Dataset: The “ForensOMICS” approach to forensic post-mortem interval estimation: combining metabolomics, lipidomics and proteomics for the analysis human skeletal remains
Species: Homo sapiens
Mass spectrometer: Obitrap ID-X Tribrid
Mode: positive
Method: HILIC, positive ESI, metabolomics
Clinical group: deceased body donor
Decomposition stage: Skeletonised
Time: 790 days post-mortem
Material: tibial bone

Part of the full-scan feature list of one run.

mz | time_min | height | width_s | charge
110.3043 | 1.81 | 1.4e5 | 7 | -
368.2639 | 1.81 | 1.2e5 | 3 | -
110.3064 | 1.81 | 1.2e5 | 7 | -
297.2413 | 1.82 | 2.9e5 | 5 | -
283.1892 | 1.82 | 1.9e5 | 8 | -
330.2627 | 1.82 | 1.6e5 | 7 | -
295.2256 | 1.83 | 2.6e5 | 8 | -
217.1612 | 1.83 | 2.6e5 | 5 | -
710.4943 | 1.84 | 2.9e5 | 7 | 2
235.1895 | 1.84 | 2.9e5 | 3 | -
585.4405 | 1.84 | 2.8e5 | 9 | -
790.5485 | 1.84 | 2.8e5 | 6 | -
688.4825 | 1.84 | 2.5e5 | 7 | -
524.3202 | 1.84 | 2.3e5 | 5 | -
620.4353 | 1.84 | 2.3e5 | 7 | -
256.2261 | 1.84 | 2.3e5 | 4 | -
754.5208 | 1.84 | 2.2e5 | 3 | -
440.3568 | 1.84 | 2.1e5 | 3 | -
100.5226 | 1.84 | 1.9e5 | 6 | -
100.5206 | 1.84 | 1.9e5 | 7 | -
480.2942 | 1.84 | 1.8e5 | 3 | -
812.5625 | 1.84 | 1.7e5 | 2 | -
105.4145 | 1.84 | 1.7e5 | 7 | -
105.4124 | 1.84 | 1.5e5 | 7 | -
777.0353 | 1.84 | 1.4e5 | 3 | -
372.3469 | 1.84 | 1.4e5 | 4 | -
304.2988 | 1.84 | 1.3e5 | 7 | -
329.2312 | 1.84 | 1.3e5 | 5 | -
100.6340 | 1.84 | 1.2e5 | 3 | -
100.6322 | 1.84 | 1.2e5 | 3 | -
211.1685 | 1.85 | 1.9e5 | 5 | -
664.4596 | 1.85 | 1.9e5 | 8 | -
358.2400 | 1.85 | 1.9e5 | 5 | -
892.5382 | 1.86 | 2.3e5 | 8 | -
175.1473 | 1.86 | 2.2e5 | 4 | -
760.5388 | 1.86 | 1.6e5 | 4 | -
678.4763 | 1.86 | 1.4e5 | 6 | -
105.5243 | 1.86 | 8.8e4 | 6 | -
110.4178 | 1.86 | 6.1e4 | 5 | -
277.2151 | 1.87 | 2.5e5 | 6 | -
193.1579 | 1.87 | 2.4e5 | 5 | -
293.2100 | 1.87 | 2.1e5 | 10 | -
701.4276 | 1.87 | 2.0e5 | 3 | -
879.6678 | 1.88 | 2.8e5 | 7 | -
650.9676 | 1.88 | 1.9e5 | 3 | -
126.3477 | 1.88 | 7.0e4 | 5 | -
936.5652 | 1.89 | 2.9e5 | 4 | -
214.1793 | 1.89 | 2.9e5 | 5 | -
804.6010 | 1.89 | 2.7e5 | 8 | -
563.9314 | 1.89 | 2.6e5 | 6 | -
563.4299 | 1.89 | 1.9e5 | 6 | -
952.7286 | 1.89 | 1.4e5 | 6 | -
102.2980 | 1.89 | 1.3e5 | 6 | -
102.2998 | 1.89 | 1.2e5 | 6 | -
577.4082 | 1.89 | 1.0e5 | 6 | -
110.4162 | 1.89 | 8.3e4 | 6 | -
565.4088 | 1.90 | 2.3e5 | 3 | 2
330.2085 | 1.90 | 2.1e5 | 6 | -
520.3927 | 1.90 | 1.9e5 | 6 | -
587.4218 | 1.91 | 2.9e5 | 3 | -
107.1902 | 1.91 | 1.1e5 | 5 | -
112.0820 | 1.91 | 8.3e4 | 3 | -
286.2366 | 1.91 | 2.9e5 | 7 | -
892.6535 | 1.91 | 2.2e5 | 6 | -
745.4540 | 1.91 | 2.2e5 | 6 | -
133.0853 | 1.91 | 1.9e5 | 3 | -
936.6797 | 1.91 | 1.4e5 | 6 | -
120.0879 | 1.91 | 1.2e5 | 9 | -
124.9796 | 1.91 | 1.2e5 | 4 | -
124.9823 | 1.91 | 1.2e5 | 4 | -
142.8557 | 1.91 | 1.2e5 | 4 | -
137.3553 | 1.91 | 1.2e5 | 3 | -
257.1738 | 1.92 | 3.0e5 | 5 | -
146.9797 | 1.92 | 2.9e5 | 6 | -
221.1527 | 1.92 | 1.5e5 | 5 | -
142.8585 | 1.92 | 1.3e5 | 3 | -
448.3361 | 1.93 | 2.8e5 | 6 | -
675.4721 | 1.93 | 1.7e5 | 2 | -
244.1687 | 1.94 | 1.8e5 | 7 | -
159.3654 | 1.97 | 2.8e5 | 3 | -
159.3689 | 1.97 | 2.3e5 | 3 | -
159.4941 | 1.97 | 2.3e5 | 3 | -
153.8654 | 1.97 | 2.2e5 | 3 | -
153.8621 | 1.97 | 1.8e5 | 3 | -
153.9908 | 1.97 | 1.7e5 | 3 | -
945.6472 | 1.98 | 2.9e5 | 5 | -
924.6405 | 1.98 | 2.2e5 | 5 | -
164.9977 | 1.98 | 1.5e5 | 5 | -
665.7954 | 1.98 | 1.4e5 | 6 | -
876.5290 | 2.00 | 2.6e5 | 5 | -
170.3757 | 2.00 | 2.0e5 | 3 | -
216.1950 | 2.03 | 1.5e5 | 5 | -
762.0484 | 2.04 | 2.6e5 | 3 | -
491.3078 | 2.05 | 2.3e5 | 4 | -
469.2946 | 2.05 | 1.9e5 | 5 | -
496.3830 | 2.05 | 1.5e5 | 2 | -
212.1638 | 2.05 | 1.2e5 | 2 | -
186.8858 | 2.06 | 1.1e5 | 4 | -
761.0309 | 2.07 | 2.8e5 | 5 | 2
654.4634 | 2.07 | 1.4e5 | 4 | -
725.0045 | 2.07 | 2.0e5 | 5 | -
702.9901 | 2.09 | 2.4e5 | 4 | -
363.2188 | 2.09 | 1.6e5 | 3 | -
805.5712 | 2.10 | 2.5e5 | 3 | 2
300.2160 | 2.10 | 2.4e5 | 3 | -
871.6118 | 2.10 | 1.9e5 | 5 | -
504.0220 | 2.10 | 1.8e5 | 2 | -
776.5419 | 2.10 | 1.8e5 | 3 | -
208.1688 | 2.10 | 9.1e4 | 2 | -
849.5973 | 2.11 | 1.2e5 | 3 | -
791.0477 | 2.12 | 1.5e5 | 4 | -
680.4769 | 2.13 | 1.5e5 | 7 | -
728.4413 | 2.13 | 8.5e4 | 5 | -
237.1688 | 2.14 | 2.8e5 | 6 | -
535.8999 | 2.14 | 2.5e5 | 8 | -
720.5034 | 2.14 | 2.4e5 | 4 | -
601.3722 | 2.14 | 1.9e5 | 4 | -
556.9053 | 2.14 | 1.1e5 | 4 | -
566.3914 | 2.14 | 9.8e4 | 3 | -
600.4298 | 2.15 | 2.6e5 | 4 | 2
529.7045 | 2.15 | 2.2e5 | 2 | 3
893.6236 | 2.15 | 1.8e5 | 3 | -
250.1427 | 2.15 | 1.7e5 | 3 | -
623.3860 | 2.15 | 1.4e5 | 3 | -
772.4676 | 2.15 | 1.2e5 | 3 | -
228.1950 | 2.15 | 8.2e4 | 4 | -
114.0909 | 2.15 | 6.1e4 | 4 | -
281.1949 | 2.16 | 2.8e5 | 3 | -
215.1245 | 2.16 | 2.7e5 | 3 | -
839.5197 | 2.16 | 2.2e5 | 3 | -
622.9444 | 2.16 | 2.1e5 | 3 | -
103.0749 | 2.16 | 2.0e5 | 4 | -
327.2003 | 2.16 | 1.8e5 | 3 | -
230.1741 | 2.16 | 1.7e5 | 3 | -
193.1426 | 2.16 | 1.6e5 | 4 | -
515.0292 | 2.16 | 1.6e5 | 5 | 3
461.2900 | 2.16 | 1.5e5 | 3 | -
266.1952 | 2.16 | 1.3e5 | 2 | -
100.1799 | 2.16 | 1.0e5 | 4 | -
100.2358 | 2.16 | 9.9e4 | 5 | -
100.1817 | 2.16 | 9.8e4 | 5 | -
111.0912 | 2.16 | 9.0e4 | 6 | -
616.4299 | 2.17 | 1.3e5 | 5 | -
149.0227 | 2.17 | 8.2e4 | 29 | -
198.1480 | 2.18 | 1.6e5 | 6 | -
601.4163 | 2.19 | 2.9e5 | 4 | 3
544.3795 | 2.19 | 2.9e5 | 5 | 3
353.2289 | 2.19 | 1.8e5 | 8 | -
577.4005 | 2.20 | 2.8e5 | 6 | -
688.4823 | 2.20 | 2.8e5 | 5 | -
807.5520 | 2.20 | 2.6e5 | 5 | 2
295.1508 | 2.20 | 2.1e5 | 6 | -
992.7422 | 2.20 | 1.9e5 | 22 | -
630.4403 | 2.20 | 1.8e5 | 3 | -
283.1505 | 2.20 | 1.7e5 | 3 | -
622.4651 | 2.20 | 1.7e5 | 3 | -
302.2315 | 2.20 | 1.1e5 | 4 | -
100.2374 | 2.20 | 8.9e4 | 3 | -
295.2258 | 2.20 | 8.8e4 | 7 | -
324.2136 | 2.20 | 8.8e4 | 2 | -
666.9706 | 2.21 | 2.1e5 | 3 | -
253.1636 | 2.21 | 2.0e5 | 3 | -
616.0930 | 2.21 | 1.9e5 | 6 | -
559.0550 | 2.21 | 1.7e5 | 6 | 3
483.3749 | 2.21 | 1.7e5 | 4 | -
829.5659 | 2.21 | 1.5e5 | 5 | -
643.4038 | 2.21 | 1.5e5 | 7 | -
197.0913 | 2.21 | 1.5e5 | 3 | -
528.4050 | 2.21 | 1.4e5 | 6 | -
638.1151 | 2.21 | 1.3e5 | 8 | -
876.6589 | 2.21 | 1.1e5 | 9 | -
251.0992 | 2.21 | 1.1e5 | 3 | -
700.5544 | 2.21 | 9.1e4 | 26 | -
102.6835 | 2.21 | 8.2e4 | 3 | -
133.0856 | 2.21 | 7.5e4 | 5 | -
102.6258 | 2.21 | 7.1e4 | 6 | -
102.6277 | 2.21 | 6.7e4 | 5 | -
187.1071 | 2.21 | 6.5e4 | 3 | -
102.6817 | 2.21 | 5.8e4 | 4 | -
483.3024 | 2.22 | 1.9e5 | 3 | -
494.8104 | 2.22 | 1.7e5 | 10 | -
832.6340 | 2.22 | 1.0e5 | 5 | -
267.1562 | 2.22 | 9.3e4 | 5 | -
688.9835 | 2.23 | 1.5e5 | 5 | -
243.1331 | 2.23 | 6.5e4 | 3 | -
217.0965 | 2.24 | 6.4e4 | 3 | -
287.1592 | 2.24 | 3.9e4 | 3 | -
284.3302 | 2.25 | 1.9e5 | 3 | -
270.1439 | 2.25 | 1.6e5 | 6 | -
851.5777 | 2.25 | 1.5e5 | 3 | 2
186.1118 | 2.25 | 1.3e5 | 6 | -
656.5290 | 2.25 | 7.3e4 | 21 | -
314.2164 | 2.25 | 6.5e4 | 2 | -
389.2568 | 2.25 | 6.3e4 | 5 | -
652.9549 | 2.25 | 5.9e4 | 2 | -
912.5970 | 2.25 | 5.3e4 | 4 | -
710.9974 | 2.25 | 1.6e5 | 7 | -
245.1351 | 2.25 | 1.3e5 | 6 | -
348.2526 | 2.25 | 1.1e5 | 3 | -
257.0987 | 2.26 | 2.8e5 | 4 | -
286.3095 | 2.26 | 2.2e5 | 3 | 1
674.4669 | 2.26 | 1.2e5 | 5 | 2
573.7303 | 2.26 | 1.2e5 | 5 | 3
606.7506 | 2.26 | 8.9e4 | 5 | -
797.4955 | 2.26 | 8.8e4 | 3 | -
508.4557 | 2.26 | 8.1e4 | 8 | -
358.2430 | 2.26 | 7.6e4 | 3 | -
631.1022 | 2.26 | 6.1e4 | 5 | -
568.4769 | 2.26 | 5.7e4 | 5 | -
877.6623 | 2.26 | 5.3e4 | 21 | -
873.5912 | 2.26 | 5.1e4 | 6 | -
740.4620 | 2.26 | 4.6e4 | 3 | -
144.0649 | 2.27 | 2.6e5 | 3 | -
117.1017 | 2.27 | 2.4e5 | 5 | -
201.1091 | 2.27 | 1.4e5 | 3 | -
527.3286 | 2.27 | 7.9e4 | 5 | -
217.1061 | 2.27 | 7.9e4 | 5 | -
732.5082 | 2.28 | 2.1e5 | 3 | 2
267.1793 | 2.28 | 1.9e5 | 5 | -
755.0227 | 2.28 | 1.3e5 | 4 | -
696.9817 | 2.28 | 7.6e4 | 2 | -
185.0913 | 2.28 | 7.5e4 | 6 | -
239.0807 | 2.28 | 6.0e4 | 5 | -
402.2688 | 2.28 | 5.9e4 | 3 | -
688.4324 | 2.28 | 4.5e4 | 3 | -
991.6808 | 2.29 | 1.1e5 | 7 | -
663.4518 | 2.29 | 5.9e4 | 22 | -
228.2677 | 2.30 | 1.3e5 | 5 | -
718.4931 | 2.30 | 9.3e4 | 6 | 2
588.4056 | 2.30 | 7.6e4 | 6 | 3
144.0649 | 2.31 | 2.9e5 | 2 | -
134.0628 | 2.31 | 1.8e5 | 5 | -
207.0733 | 2.31 | 1.1e5 | 5 | -
552.6846 | 2.31 | 1.1e5 | 11 | -
506.3911 | 2.31 | 9.3e4 | 11 | -
229.1036 | 2.31 | 8.8e4 | 3 | -
603.0808 | 2.31 | 8.2e4 | 7 | 3
549.8431 | 2.31 | 7.1e4 | 3 | -
328.2653 | 2.31 | 6.7e4 | 6 | -
525.0411 | 2.31 | 6.4e4 | 10 | -
304.2624 | 2.31 | 5.5e4 | 3 | -
103.9551 | 2.31 | 5.1e4 | 13 | -
139.0860 | 2.31 | 4.4e4 | 6 | -
215.1018 | 2.32 | 1.3e5 | 5 | -
237.0836 | 2.32 | 8.1e4 | 5 | -
636.1005 | 2.32 | 8.1e4 | 7 | -
555.8533 | 2.32 | 6.3e4 | 15 | -
675.1359 | 2.32 | 6.0e4 | 5 | -
144.1013 | 2.32 | 4.0e4 | 5 | -
820.5604 | 2.33 | 6.0e4 | 6 | 2
798.5469 | 2.34 | 1.1e5 | 5 | 2
400.3779 | 2.34 | 7.7e4 | 3 | -
553.3859 | 2.34 | 6.9e4 | 6 | -
479.3081 | 2.34 | 5.2e4 | 14 | -
490.3200 | 2.34 | 4.1e4 | 2 | -
520.3311 | 2.35 | 2.7e5 | 14 | 1
344.2271 | 2.35 | 2.6e5 | 23 | -
564.3570 | 2.35 | 1.9e5 | 23 | -
816.6380 | 2.35 | 1.8e5 | 27 | -
608.3833 | 2.35 | 1.8e5 | 14 | -
776.5337 | 2.35 | 1.7e5 | 6 | 2
740.5054 | 2.35 | 1.4e5 | 3 | 2
219.1736 | 2.35 | 1.4e5 | 5 | -
602.4406 | 2.35 | 1.3e5 | 31 | -
696.8160 | 2.35 | 1.1e5 | 6 | -
199.1070 | 2.35 | 1.1e5 | 6 | -
735.0198 | 2.35 | 1.1e5 | 4 | -
596.5075 | 2.35 | 1.0e5 | 20 | -
183.1121 | 2.35 | 1.0e5 | 4 | -
920.6845 | 2.35 | 1.0e5 | 24 | -
753.9707 | 2.35 | 9.9e4 | 6 | -
977.6659 | 2.35 | 9.7e4 | 3 | -
617.7563 | 2.35 | 9.3e4 | 6 | 3
220.2051 | 2.35 | 8.9e4 | 2 | -
571.3540 | 2.35 | 8.5e4 | 3 | -
174.0754 | 2.35 | 8.2e4 | 5 | -
789.6101 | 2.35 | 6.6e4 | 4 | -
833.6354 | 2.35 | 6.4e4 | 10 | -
797.4952 | 2.35 | 6.4e4 | 14 | -
229.1902 | 2.35 | 6.4e4 | 6 | -
567.7266 | 2.35 | 6.2e4 | 5 | -
452.3935 | 2.35 | 5.7e4 | 17 | -
227.1382 | 2.35 | 5.6e4 | 13 | -
719.4989 | 2.35 | 4.7e4 | 3 | -
288.1544 | 2.35 | 4.6e4 | 3 | -
632.7659 | 2.35 | 4.4e4 | 5 | -
310.1365 | 2.35 | 4.0e4 | 6 | -
815.0747 | 2.36 | 5.4e4 | 7 | -
977.1639 | 2.38 | 2.1e5 | 5 | -
657.7881 | 2.38 | 1.9e5 | 5 | -
537.6747 | 2.38 | 1.4e5 | 12 | 3
580.4275 | 2.38 | 1.2e5 | 7 | -
582.4014 | 2.38 | 1.0e5 | 2 | 3
687.1384 | 2.38 | 1.0e5 | 6 | -
594.9446 | 2.38 | 8.1e4 | 5 | -
559.3883 | 2.38 | 8.0e4 | 6 | -
568.0609 | 2.38 | 6.8e4 | 5 | -
464.2981 | 2.38 | 6.2e4 | 11 | -
729.5892 | 2.38 | 4.7e4 | 21 | -
537.5337 | 2.38 | 4.6e4 | 21 | -
273.1798 | 2.38 | 4.3e4 | 2 | -
484.3786 | 2.38 | 4.2e4 | 10 | -
522.9992 | 2.39 | 1.8e5 | 3 | -
459.4874 | 2.39 | 1.3e5 | 3 | -
256.1898 | 2.39 | 1.2e5 | 5 | -
478.9734 | 2.39 | 1.1e5 | 5 | -
632.4315 | 2.39 | 1.0e5 | 3 | -
817.6412 | 2.39 | 1.0e5 | 5 | -
469.3595 | 2.39 | 9.4e4 | 5 | 2
511.3257 | 2.39 | 9.1e4 | 11 | -
763.0206 | 2.39 | 9.0e4 | 4 | -
514.3884 | 2.39 | 8.5e4 | 9 | -
423.2740 | 2.39 | 8.3e4 | 7 | -
453.7841 | 2.39 | 8.1e4 | 4 | -
597.0767 | 2.39 | 7.8e4 | 2 | -
213.1226 | 2.39 | 7.8e4 | 12 | -
508.9927 | 2.39 | 7.4e4 | 5 | -
280.0955 | 2.39 | 6.6e4 | 4 | -
612.0869 | 2.39 | 6.2e4 | 3 | -
614.4814 | 2.39 | 5.6e4 | 14 | -
480.4245 | 2.39 | 5.4e4 | 16 | -
273.1435 | 2.39 | 5.2e4 | 3 | -
295.1253 | 2.39 | 5.2e4 | 3 | -
279.1581 | 2.39 | 5.1e4 | 13 | -
279.2307 | 2.39 | 5.1e4 | 9 | -
184.9848 | 2.39 | 4.6e4 | 22 | -
725.8330 | 2.40 | 9.9e4 | 7 | -
129.1017 | 2.41 | 1.6e5 | 5 | -
552.3500 | 2.41 | 1.2e5 | 14 | -
775.4819 | 2.41 | 9.9e4 | 12 | -
372.3467 | 2.41 | 6.4e4 | 3 | -
713.0078 | 2.41 | 6.2e4 | 2 | -
757.0331 | 2.41 | 5.6e4 | 12 | -
965.7135 | 2.41 | 4.2e4 | 5 | -
558.8864 | 2.42 | 1.4e5 | 5 | -
559.1374 | 2.42 | 1.3e5 | 3 | -
682.9968 | 2.42 | 1.1e5 | 22 | -
296.1821 | 2.42 | 8.4e4 | 6 | -
512.4141 | 2.42 | 5.5e4 | 23 | -
523.6678 | 2.42 | 5.2e4 | 10 | -
753.8461 | 2.43 | 2.8e5 | 5 | 3
274.2003 | 2.43 | 1.4e5 | 8 | -
567.0252 | 2.43 | 1.3e5 | 9 | 3
797.9964 | 2.43 | 9.4e4 | 3 | -
859.1003 | 2.43 | 5.9e4 | 3 | -
349.1825 | 2.43 | 5.6e4 | 7 | -
229.1538 | 2.43 | 5.2e4 | 5 | -
494.3182 | 2.43 | 4.6e4 | 10 | -
688.4328 | 2.43 | 4.5e4 | 6 | -
552.3801 | 2.43 | 4.2e4 | 3 | -
710.3924 | 2.43 | 4.0e4 | 3 | -
570.1438 | 2.44 | 1.6e5 | 4 | 2
569.8931 | 2.44 | 1.5e5 | 3 | 2
670.4002 | 2.44 | 9.2e4 | 5 | -
127.0497 | 2.44 | 5.1e4 | 6 | -
729.8275 | 2.45 | 2.4e5 | 3 | 3
768.5220 | 2.45 | 1.7e5 | 3 | 3
580.8994 | 2.45 | 1.0e5 | 6 | 2
297.1661 | 2.45 | 5.6e4 | 13 | -
552.1296 | 2.45 | 5.4e4 | 5 | -
581.1505 | 2.46 | 1.2e5 | 5 | -
592.1573 | 2.46 | 1.1e5 | 5 | 2
783.5316 | 2.46 | 1.0e5 | 6 | 3
170.1169 | 2.46 | 7.6e4 | 6 | -
563.1359 | 2.46 | 6.3e4 | 4 | -
239.1631 | 2.46 | 4.4e4 | 6 | -
210.1094 | 2.46 | 4.0e4 | 3 | -
494.8105 | 2.47 | 1.9e5 | 7 | -
172.0961 | 2.47 | 1.9e5 | 6 | -
656.3848 | 2.47 | 1.7e5 | 5 | 1
744.5032 | 2.47 | 1.2e5 | 6 | 3
471.7945 | 2.47 | 1.2e5 | 5 | -
603.4143 | 2.47 | 1.1e5 | 4 | -
603.1638 | 2.47 | 8.6e4 | 5 | -
696.3765 | 2.47 | 7.8e4 | 5 | -
551.8791 | 2.47 | 7.4e4 | 4 | -
538.3431 | 2.47 | 6.7e4 | 6 | -
602.9126 | 2.47 | 6.5e4 | 7 | -
425.3101 | 2.47 | 4.7e4 | 13 | -
221.1527 | 2.47 | 3.9e4 | 4 | -
591.9062 | 2.48 | 8.2e4 | 5 | -
562.8852 | 2.48 | 7.2e4 | 3 | -
271.1279 | 2.48 | 4.4e4 | 4 | -
340.1958 | 2.49 | 1.1e5 | 5 | -
573.8920 | 2.49 | 8.5e4 | 4 | -
783.1969 | 2.49 | 7.3e4 | 6 | 1
759.1783 | 2.49 | 6.5e4 | 6 | 3
585.1498 | 2.49 | 6.3e4 | 3 | -
574.1429 | 2.49 | 5.7e4 | 9 | -
614.1700 | 2.49 | 7.0e4 | 5 | -
797.8721 | 2.49 | 6.6e4 | 4 | 3
812.8823 | 2.49 | 5.4e4 | 3 | -
324.2007 | 2.49 | 4.5e4 | 3 | -
613.9194 | 2.49 | 4.3e4 | 3 | 2
837.0880 | 2.50 | 5.3e4 | 13 | -
599.3781 | 2.51 | 1.0e5 | 5 | -
773.8537 | 2.51 | 8.1e4 | 6 | 3
775.9838 | 2.51 | 7.0e4 | 6 | -
394.3516 | 2.51 | 6.9e4 | 10 | -
582.0347 | 2.51 | 6.9e4 | 10 | -
